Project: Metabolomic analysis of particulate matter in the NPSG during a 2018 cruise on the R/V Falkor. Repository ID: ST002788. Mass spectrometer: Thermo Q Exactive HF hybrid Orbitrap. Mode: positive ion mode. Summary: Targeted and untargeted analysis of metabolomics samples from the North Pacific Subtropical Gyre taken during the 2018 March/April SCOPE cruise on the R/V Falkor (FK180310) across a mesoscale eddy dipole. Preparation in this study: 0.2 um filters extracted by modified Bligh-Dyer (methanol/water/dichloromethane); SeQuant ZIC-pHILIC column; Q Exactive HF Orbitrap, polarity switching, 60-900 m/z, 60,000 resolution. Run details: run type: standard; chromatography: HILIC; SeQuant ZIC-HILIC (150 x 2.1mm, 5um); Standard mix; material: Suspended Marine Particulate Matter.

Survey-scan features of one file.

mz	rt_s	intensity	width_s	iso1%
152.118	8	5.0e5	6	-
114.067	8	4.9e5	4	-
150.103	8	4.8e5	4	-
177.114	8	4.8e5	4	-
113.108	8	4.4e5	4	-
166.098	8	4.3e5	4	-
99.092	8	4.3e5	4	-
224.882	8	4.2e5	5	-
72.081	8	4.2e5	12	-
143.082	8	4.1e5	4	-
152.082	8	3.8e5	4	-
155.093	8	3.6e5	4	-
123.056	8	3.6e5	5	-
139.087	8	3.6e5	4	-
115.051	8	3.5e5	4	-
204.124	8	3.4e5	4	-
191.129	8	3.3e5	4	-
180.113	8	3.3e5	4	-
111.056	8	3.3e5	11	-
144.928	8	3.3e5	4	-
207.124	8	3.2e5	4	-
141.102	8	3.2e5	4	-
139.123	8	3.1e5	4	-
61.040	9	1.1e6	8	-
184.889	9	5.4e5	5	-
120.972	9	4.9e5	57	-
282.279	10	5.1e5	122	20
269.035	17	5.1e5	45	-
296.046	18	4.2e6	51	-
341.104	18	3.8e5	33	-
272.970	34	4.5e5	101	-
122.006	46	6.4e5	176	-
248.113	97	5.5e5	7	-
404.207	97	4.7e5	9	22
387.180	97	4.2e5	9	25
234.134	98	1.0e6	18	9
220.118	99	6.0e5	19	-
234.097	99	3.2e5	7	-
352.233	99	2.9e6	7	17
228.196	100	4.7e5	20	14
251.185	100	3.8e5	7	-
221.185	100	3.6e5	7	-
190.107	100	3.3e5	24	-
173.081	100	3.1e5	7	-
289.133	101	3.9e6	8	20
130.065	101	3.0e6	10	-
207.159	101	2.2e6	6	11
224.185	101	1.2e6	6	13
306.160	101	7.0e5	8	22
130.086	101	6.1e5	29	-
334.191	101	4.5e5	7	23
350.187	101	3.7e5	8	23
225.196	102	5.8e5	10	15
218.102	102	3.1e5	7	-
204.087	103	3.7e6	7	8
217.107	103	4.7e5	21	-
163.133	103	4.1e5	6	-
275.118	105	2.1e6	11	19
159.102	105	6.8e5	18	-
149.023	107	4.6e5	31	-
116.071	107	3.1e5	36	-
223.125	108	1.8e6	8	16
206.081	108	6.1e5	8	11
291.113	109	2.2e6	10	19
217.078	109	5.4e5	8	14
133.086	109	4.6e5	19	-
260.149	110	5.1e5	7	-
115.076	111	2.2e6	23	6
271.115	111	3.7e5	7	-
137.163	112	9.5e6	7	3
133.138	112	2.9e6	7	7
87.045	112	1.4e6	28	5
250.128	112	1.0e6	7	9
233.102	112	8.5e5	7	11
138.167	112	7.1e5	7	-
255.084	112	6.2e5	7	14
145.086	112	6.2e5	9	-
134.145	112	6.0e5	7	-
135.102	112	4.9e5	174	-
278.160	112	4.2e5	14	-
344.228	113	3.6e5	7	-
294.155	115	1.0e6	6	11
277.128	115	4.4e5	7	-
299.110	115	4.3e5	7	-
322.186	115	3.3e5	23	14
176.071	118	3.3e5	8	-
146.060	119	2.0e6	11	-
246.134	119	4.4e5	7	-
239.149	121	4.1e5	6	-
101.060	122	1.9e6	10	5
236.113	123	7.9e5	6	-
219.086	123	5.1e5	6	-
241.068	123	5.0e5	6	-
115.039	124	3.1e5	6	-
114.092	126	6.8e5	27	8
195.123	126	5.2e5	6	-
131.070	127	6.4e5	12	-
138.091	128	2.3e6	532	9
306.118	128	3.5e5	8	-
109.102	128	3.2e5	498	-
